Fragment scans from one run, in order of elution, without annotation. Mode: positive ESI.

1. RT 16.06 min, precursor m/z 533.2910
**> 40 %** 253.1212
**10–40 %** 531.2933	254.1060
**≤ 10 %** 349.1930	273.0988	195.1610

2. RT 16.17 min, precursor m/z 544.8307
**> 40 %** 527.3987	526.4170	460.3398	420.3408	294.1805
**10–40 %** 528.3939	461.4057	421.3154	402.2373	264.2363	250.2510	226.0349
**≤ 10 %** 516.3990	499.2765	416.2103	414.4028	403.4829	402.4245	384.3021	349.1026	295.2455	288.1335	283.2407	277.1187	276.2328	208.0882	190.2000	175.1473

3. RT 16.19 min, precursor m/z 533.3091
**> 40 %** 531.2288	253.1590
**10–40 %** 517.2488	516.3231	514.4408	514.2333	349.0822	271.1555
**≤ 10 %** 515.4199	515.1526	514.7125	513.3684	489.2249	477.2406	476.0225	473.3674	467.1883	453.2602	421.2094	397.0843	393.2278	379.3395	350.0917	321.2021	314.8365	311.1553	277.0532	264.1210

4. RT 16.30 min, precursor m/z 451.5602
**> 40 %** 200.0491
**10–40 %** 201.0430	172.0694

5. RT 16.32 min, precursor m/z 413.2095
**> 40 %** 395.3034
**10–40 %** 396.3169	394.3146	393.2834	301.1082	270.1809	219.0799
**≤ 10 %** 405.8654	397.3343	386.1573	376.1467	369.1916	353.1985	340.1937	337.1155	314.0874	297.1784	285.1387	283.0936	267.7722	255.2329	244.9289	227.1812	185.1389	173.0545	170.9609	162.0955	151.0925

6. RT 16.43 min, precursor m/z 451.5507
**> 40 %** 239.0436	200.0357
**10–40 %** 435.1206	434.4639	422.2235	407.1703	406.2668	405.3171	405.1551	378.1512	201.0233	172.1249	168.0118
**≤ 10 %** 433.3749	430.2109	429.2786	427.2467	394.2279	389.3116	367.0397	366.2161	352.1816	349.1656	330.6780	323.1162	295.0858	205.2412	202.0849

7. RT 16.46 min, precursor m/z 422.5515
**> 40 %** 336.1951
**10–40 %** 350.1806	337.2050	296.2054	274.2921	260.1750	195.0749	148.0812	134.1078
**≤ 10 %** 420.3479	405.1866	377.1473	365.2583	352.2246	351.2123	338.2831	334.2108	323.2898	322.1737	266.1037	252.1375	210.0465	196.0304	194.0829	182.0698	180.0927	162.0875	120.0561

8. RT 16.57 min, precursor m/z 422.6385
**> 40 %** 337.2128	336.2308	134.1133
**10–40 %** 296.1913	148.0512
**≤ 10 %** 377.2194	364.2551	352.2831	351.1480	350.3400	350.1574	338.1961	337.3314	323.2610	322.2983	308.2627	297.3058	274.1977	252.1314	239.1312	195.0878	162.0693	135.0614

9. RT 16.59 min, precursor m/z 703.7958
**> 40 %** 569.2261	419.2297
**10–40 %** 685.4102	684.8969	577.4310	577.1682	574.4906	570.3028	569.4475	420.1477	263.1038
**≤ 10 %** 701.4504	633.8839	591.2407	575.3346	571.4153	564.4285	563.3983	547.2186	525.3706	525.1780	477.1468	429.0844	409.9592	350.2485	349.9634	326.9906	232.1057

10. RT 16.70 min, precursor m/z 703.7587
**> 40 %** 671.3007	577.2612	570.2851	426.2435	419.1724	350.0914
**10–40 %** 695.2724	685.6157	684.1381	683.2722	681.4280	667.3060	620.3978	600.1242	584.1522	578.2218	575.2752	569.3146	537.3342	521.3973	468.2407	430.2884	350.2365	340.3031	337.0221	335.0841	311.1092	296.9288

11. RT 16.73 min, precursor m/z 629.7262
**> 40 %** 317.1635
**10–40 %** 611.3386	611.1306	594.9609	544.8350	524.7095	490.2725	485.0997	466.3968	457.1611	443.2333	415.2449	375.2586	373.3343	373.1120	371.1378	318.2946	318.0893
**≤ 10 %** 604.2688	586.3947	583.7417	583.2503	581.6477	497.8034	474.3368	469.4280	355.0994	333.1412

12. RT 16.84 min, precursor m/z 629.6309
**> 40 %** 373.1262	317.1632
**10–40 %** 415.1883	374.2062
**≤ 10 %** 627.8093	598.4314	596.0947	585.5651	582.3018	580.5079	579.3345	574.2720	564.2094	562.4309	553.2101	530.2924	443.0844	439.1831	416.2003	405.3947	387.2090	355.0219	341.1115	332.0538	318.1789	317.9621	293.0952	287.0390

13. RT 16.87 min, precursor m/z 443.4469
**> 40 %** 397.2020	374.2040	262.0824	261.0609
**10–40 %** 427.2557	426.2291	424.8978	424.2722	415.3035	414.4590	414.2092	407.1927	387.7099	371.1178	365.2505	344.0685	337.1087	327.3045	318.1974	312.2407	282.9282	279.0843	273.2226	271.1049	260.1155	243.9817	190.8972	171.0620

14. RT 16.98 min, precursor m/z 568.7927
**> 40 %** 513.1810	457.0822	342.2770	312.2491
**10–40 %** 550.4689	514.1487	469.1692	458.0898	413.1001	401.0581	357.0667	343.2515	324.2239	313.2956	270.2852	265.2569	264.2364
**≤ 10 %** 549.3729	523.2238	521.1892	414.1809	371.1448	369.1489	327.0771	314.2751	311.2721	282.2552	271.2426

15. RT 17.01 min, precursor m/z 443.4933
**> 40 %** 399.2077	344.1026	262.1278	261.0446
**10–40 %** 435.7002	435.2719	427.2105	426.2783	425.4149	425.1887	413.2632	401.1781	400.0360	389.1751	381.0655	374.1198	342.9165	342.1590	341.2527	338.0941	329.1987	323.0756	318.1722	304.1472	302.0986	275.7931	257.1402	218.0220

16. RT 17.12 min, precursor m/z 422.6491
**> 40 %** 336.2150
**10–40 %** 350.3110	337.2124	322.2230	148.0899
**≤ 10 %** 364.2371	351.2919	338.2811	296.1862	195.0861	162.1264	134.0868

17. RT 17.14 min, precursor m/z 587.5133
**> 40 %** 530.2197	474.2835	335.1125
**10–40 %** 571.3657	544.3307	543.4531	531.2354	476.2029	475.2302	336.1349
**≤ 10 %** 577.3342	560.2722	558.3976	555.1489	532.2098	530.6897	515.3030	509.3379	498.9908	474.7787	459.1498	431.0118	420.3033	416.1181	393.1651	362.0529	281.1469	203.9909

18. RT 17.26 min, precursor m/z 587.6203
**> 40 %** 530.2932	475.3055
**10–40 %** 577.6232	570.4736	557.2849	531.2856	525.4948	488.7405	474.2924	416.1467	407.1721	393.2762	341.0810	269.1654
**≤ 10 %** 578.1784	543.3607	506.9592	502.3343	485.1467	473.2720	468.1157	448.2099	445.1764	418.9995	330.0567	297.2092	280.9281	270.0533

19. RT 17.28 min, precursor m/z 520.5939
**> 40 %** 502.4224
**10–40 %** 503.4278	503.2257	501.2355	489.3743	474.4298	463.2414	436.4566	408.2214	397.4067	396.3081	378.3325	348.3748	334.3113	295.1747	294.1439	277.2202	226.2298
**≤ 10 %** 489.1511	485.3741	475.3818	467.3294	435.1367	418.3998	350.3304	330.7064	296.1603	227.2567

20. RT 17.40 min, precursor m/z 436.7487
**> 40 %** 350.2499	336.1952
**10–40 %** 391.1759	351.2286	337.2298	239.0769	195.0621	148.0651	134.0428
**≤ 10 %** 420.2296	392.2361	378.2007	365.2085	364.2253	339.1249	338.2827	322.2137	296.1243

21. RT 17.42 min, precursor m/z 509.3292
**> 40 %** 491.3392	381.0078	283.0992	253.0521
**10–40 %** 493.2634	493.0850	492.6016	492.2787	488.7698	487.1058	471.1781	467.2276	463.1395	436.3135	423.1102	412.0720	401.0873	345.3404	340.8992	327.1051	325.2726	303.0910	271.2472	254.0686	239.1251	226.8544	215.0217	191.8352

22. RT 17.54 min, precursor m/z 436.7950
**> 40 %** 350.2616	336.2413
**10–40 %** 391.1867	390.9843	364.2594	351.2342	337.1775	322.2477	239.0886	194.9961	134.1097
**≤ 10 %** 419.1799	418.3755	414.7723	414.2411	402.2548	393.2636	378.9868	369.1892	365.2713	338.2110	337.3037	329.1545	324.0994	323.1857	308.1079	281.9875	237.8966

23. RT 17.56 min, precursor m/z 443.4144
**> 40 %** 425.2098	337.0064	262.1115	261.0527
**10–40 %** 435.7503	427.1329	426.4665	424.8678	401.9933	398.1349	397.1714	394.1469	389.0834	374.2889	372.2092	363.8036	345.1630	344.1498	342.1606	338.1172	333.0934	327.0574	318.0707	315.1599	306.7930	301.0872	288.0842	276.0380

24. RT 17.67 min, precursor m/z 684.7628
**> 40 %** 428.9955
**10–40 %** 430.9712	429.9734	355.0040
**≤ 10 %** 360.9095	360.3851	359.8989	358.8986	356.9500	355.9645	324.9295	270.8857	268.9269

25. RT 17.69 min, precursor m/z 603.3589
**> 40 %** 545.4500	319.1893	265.1682
**10–40 %** 585.8192	585.3802	584.4185	583.4417	582.9730	559.0282	550.9667	547.3025	538.2729	527.4654	503.3031	502.2950	492.2531	437.1963	415.9909	413.3080	341.2127	339.0567	333.1541	321.3199	320.2859	248.1572	247.1443	221.1514	177.0487

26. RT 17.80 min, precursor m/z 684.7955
**> 40 %** 428.9850
**10–40 %** 431.0083	429.9914	355.0291
**≤ 10 %** 374.3545	359.7726	358.8914	357.0160	356.0490	324.9159	268.9052

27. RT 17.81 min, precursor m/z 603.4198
**> 40 %** 586.3229	584.4415	582.8607	559.2546	556.4719	545.3632	529.4552	511.4256	341.2838	328.8989	266.2912	265.2039
**10–40 %** 593.9671	587.3713	578.8046	577.4249	575.1437	562.5018	561.3596	560.1287	546.1783	539.1818	535.3843	518.4280	476.9965	429.2720	263.2198	263.0820

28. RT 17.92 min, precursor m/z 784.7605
**> 40 %** 774.2678	764.4645	604.3895	603.3463	601.4307	501.3546
**10–40 %** 774.0581	765.9677	764.0276	763.7306	754.6824	752.0552	738.1849	737.3397	723.2983	678.2720	677.3099	621.2104	615.4283	603.5618	576.3898	527.2090	520.2565	504.3356	502.2321	493.4109	468.2093	337.2137

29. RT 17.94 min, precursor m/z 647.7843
**> 40 %** 441.2505
**10–40 %** 592.2751	591.3041	442.2341	385.1687	347.1400	329.1179	291.0500	235.0191
**≤ 10 %** 593.2843	591.4498	535.2202	479.1731	423.1524	403.1595	386.1373	367.1083	330.2375	292.1023

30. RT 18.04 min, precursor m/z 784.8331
**> 40 %** 781.3383	760.6882	752.6483	752.2148	741.0217	723.3970	720.3840	719.4595	683.1641	621.0535	613.5198	604.4867	601.3141	431.1781	354.1481
**10–40 %** 779.5194	761.1852	740.2452	736.8410	708.3964	677.5411	643.2409	607.8028	603.5831	520.1538	511.0844	428.0531	341.1780

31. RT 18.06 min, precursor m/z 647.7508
**> 40 %** 591.3009	441.2549
**10–40 %** 592.3146	442.2337	385.2087	347.1348	329.1583
**≤ 10 %** 593.2313	536.2872	535.2308	443.2771	423.0582	403.2840	386.1572	311.0609	292.1276	291.0831	235.0405

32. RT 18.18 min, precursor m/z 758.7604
**> 40 %** 738.3781	711.6851	710.1873	665.3851	664.1389	655.1166	601.4794
**10–40 %** 747.1148	740.5860	718.3996	718.0127	716.0472	709.8208	709.0615	667.4150	664.3412	662.9675	661.2721	657.4302	640.0325	601.1799	591.1783	575.3721	544.3655	503.2975	502.8940	456.1781	355.0595

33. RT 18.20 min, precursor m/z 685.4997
**> 40 %** 428.9804
**10–40 %** 667.6192	666.5369	430.9874	429.9949	355.0166
**≤ 10 %** 669.4839	668.5782	665.7455	664.3581	661.3145	650.5299	638.3755	585.2646	584.1824	545.2261	444.9835	376.1204	361.0868	359.9354	358.8210	356.0436	268.9070

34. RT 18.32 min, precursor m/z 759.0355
**> 40 %** 756.5584	748.9594	741.8940	740.6270	739.2833	736.3702	734.5959	712.2617	711.7936	711.3948	710.7351	697.4613	665.4948	659.0954	658.1843	480.2680	428.9584	424.0534	415.0533	331.3032
**10–40 %** 723.2930	717.4781	675.3157	668.1724	594.5535	503.0375	433.1781	430.0222

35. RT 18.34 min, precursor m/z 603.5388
**> 40 %** 599.5243	595.1801	584.4670	583.8182	583.0546	581.9837	574.9293	573.1158	561.5153	559.9692	558.8037	557.0848	556.5144	544.3663	543.5553	542.5663	532.8348	524.1996	523.0729	522.7486	502.8992	498.6997	495.9181	483.0702	476.1682	473.9789	439.1399	435.8689

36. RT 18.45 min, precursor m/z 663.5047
**> 40 %** 607.2332	551.2361
**10–40 %** 647.2376	608.3478	564.6091	552.2732	496.1246	495.1394
**≤ 10 %** 643.9553	642.7305	630.5219	622.4387	618.6110	615.8814	608.0244	587.3115	586.4968	565.2175	562.3786	553.6199	549.2322	497.2315	495.3377	491.8156	450.1220	336.3384	336.0514	323.1483

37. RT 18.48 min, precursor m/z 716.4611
**> 40 %** 669.3740	576.4313	575.4138
**10–40 %** 702.2967	700.4304	693.6182	691.3052	686.3344	680.6191	675.5052	674.1354	671.3323	668.6237	668.1907	666.0547	656.7005	640.3253	626.0398	624.0280	616.9404	597.8342	511.0567	506.8305	439.3977	433.0980	410.2412	409.0873	330.1156

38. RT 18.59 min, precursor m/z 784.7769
**> 40 %** 771.1157	766.5533	764.7708	759.5550	758.3524	746.8071	738.6136	736.7738	726.6558	725.1205	723.0043	719.4264	710.1783	701.8975	686.6262	685.3503	684.9431	647.5538	638.3662	593.8876	577.5608
**10–40 %** 764.3380	755.9283	753.7755	711.7115	689.3040	615.4913	572.5415

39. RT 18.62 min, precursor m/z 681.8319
**> 40 %** 665.1160	664.2100	642.5003	639.9632	634.3109	630.6157	583.6200	580.0552	569.6362	567.5372	556.5981	508.1588	472.8384	275.8969
**10–40 %** 680.0305	667.1785	664.6451	662.1020	660.0894	655.3490	645.1542	641.3388	637.9828	616.4026	611.6591	597.8612	519.9908	493.6785

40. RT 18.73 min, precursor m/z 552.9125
**> 40 %** 523.2422	492.2011	361.8468
**10–40 %** 544.0388	535.7595	533.4490	533.0574	531.6077	525.5945	523.9901	523.6305	514.5852	512.8237	505.8362	500.9809	497.4001	494.2972	493.9178	493.2610	492.9874	492.6883	491.7171	490.9650	490.2060	480.5152	455.2310	362.8747	326.1783

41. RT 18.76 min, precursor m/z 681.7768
**> 40 %** 670.5843	665.2482	664.0272	663.3912	656.0631	649.7686	645.4177	639.1617	635.7566	617.1191	472.8655
**10–40 %** 672.1154	657.7589	654.3794	636.8087	630.4595	621.6772	619.3993	601.8808	597.7345	596.9240	572.0548	557.1145	554.8034	551.2405	544.7833	365.0218	361.8656

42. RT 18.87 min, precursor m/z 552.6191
**> 40 %** 361.8346
**10–40 %** 524.0206	521.2375	500.2620	495.2937	494.8152	494.1789	492.3329	491.9237	491.2097	488.8536	480.9552	455.1681	453.1345	362.9403	269.2406
**≤ 10 %** 540.2112	524.8832	517.3971	506.0087	504.9507	498.5663	492.9725	492.7559	490.3066	484.1011	454.2853	450.0849

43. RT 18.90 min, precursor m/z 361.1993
**> 40 %** 261.9166
**10–40 %** 343.9289	341.2901
**≤ 10 %** 342.9229	342.3678	338.6788	325.3042	317.8530	300.8654	297.9711	294.2737	289.9169	289.7718	285.3379	281.3370	280.3263	279.0219	263.0700	262.8545	254.9034	252.9594	245.1446	217.0540	199.9315	151.0448	142.9906	133.0837

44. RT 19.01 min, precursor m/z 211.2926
**> 40 %** 193.2092	183.2003	155.0535
**10–40 %** 207.8970	180.9908	164.9582

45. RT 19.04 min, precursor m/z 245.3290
**> 40 %** 217.1012	120.0830
**10–40 %** 235.0219	231.8031	208.9594	202.9231	199.1158	172.9590	172.0526	171.2095	134.9864
**≤ 10 %** 226.0166	153.0219	125.1155	121.0820

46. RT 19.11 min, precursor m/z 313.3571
**> 40 %** 109.0904
**10–40 %** 306.0229	297.7912	295.9315	295.1781	293.8033	291.7473	257.1793	240.0218	238.9044	238.7475	237.2405	221.0845	199.9282	187.1154	177.2093	149.1471	146.1155	137.1393	135.1018	123.0307
**≤ 10 %** 293.2090	265.9041	179.1779	168.2097	164.9906	145.0517	129.1156

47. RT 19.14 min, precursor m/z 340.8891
**> 40 %** 322.1091
**10–40 %** 338.6512	323.1484	304.0848	296.1927	294.9919	294.1185	283.0999	265.1474	250.0075	249.1429	216.2407	213.0532	170.9906	111.0962
**≤ 10 %** 323.8464	322.8791	318.8359	310.0857	285.2075	275.7407	267.2714	247.1542	222.9348	199.0843	149.1338	123.0543	109.0646

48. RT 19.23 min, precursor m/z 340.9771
**> 40 %** 322.0886	295.0707
**10–40 %** 327.1799	323.0739	322.8698	321.2841	321.0530	315.3039	285.1869	284.0218	278.1780	270.0220	266.1671	265.2070	259.1191	247.2728	234.1168	228.2592	223.1157	193.9498	193.2093	189.0219	171.0218	149.0218	132.0528
**≤ 10 %** 305.9913	276.9420	137.0920

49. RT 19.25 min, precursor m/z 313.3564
**> 40 %** 137.1207	121.1294	109.0765
**10–40 %** 310.6839	294.0751	271.9594	258.2606	257.2211	255.9197	233.1780	211.9903	198.8968	168.9590	148.8968	136.8347	125.0842	111.0531
**≤ 10 %** 292.7713	238.0826	225.1763	159.0493

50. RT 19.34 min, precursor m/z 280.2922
**> 40 %** 180.0240
**10–40 %** 249.0468	181.1292
**≤ 10 %** 263.2241	261.1472	245.1426	243.2046	208.0221	181.9987	180.9010	153.0483	149.0668	137.0387	125.1266	120.0102

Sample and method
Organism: Fungi
Acquired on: amaZon X
Study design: Crude extracts of many fungal strains isolated from plant root endosphere were profiled by UPLC-ESI-MS/MS for chemotaxonomy. Each run is a different strain in pure culture.
Preparation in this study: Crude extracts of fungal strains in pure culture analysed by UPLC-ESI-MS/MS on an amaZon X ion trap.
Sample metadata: setting: root endosphere isolate; material: crude extract of pure fungal culture; method: UPLC-ESI-MS/MS, amaZon X
Dataset: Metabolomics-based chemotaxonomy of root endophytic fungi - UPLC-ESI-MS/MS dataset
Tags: Endophytes, Fungi
MassIVE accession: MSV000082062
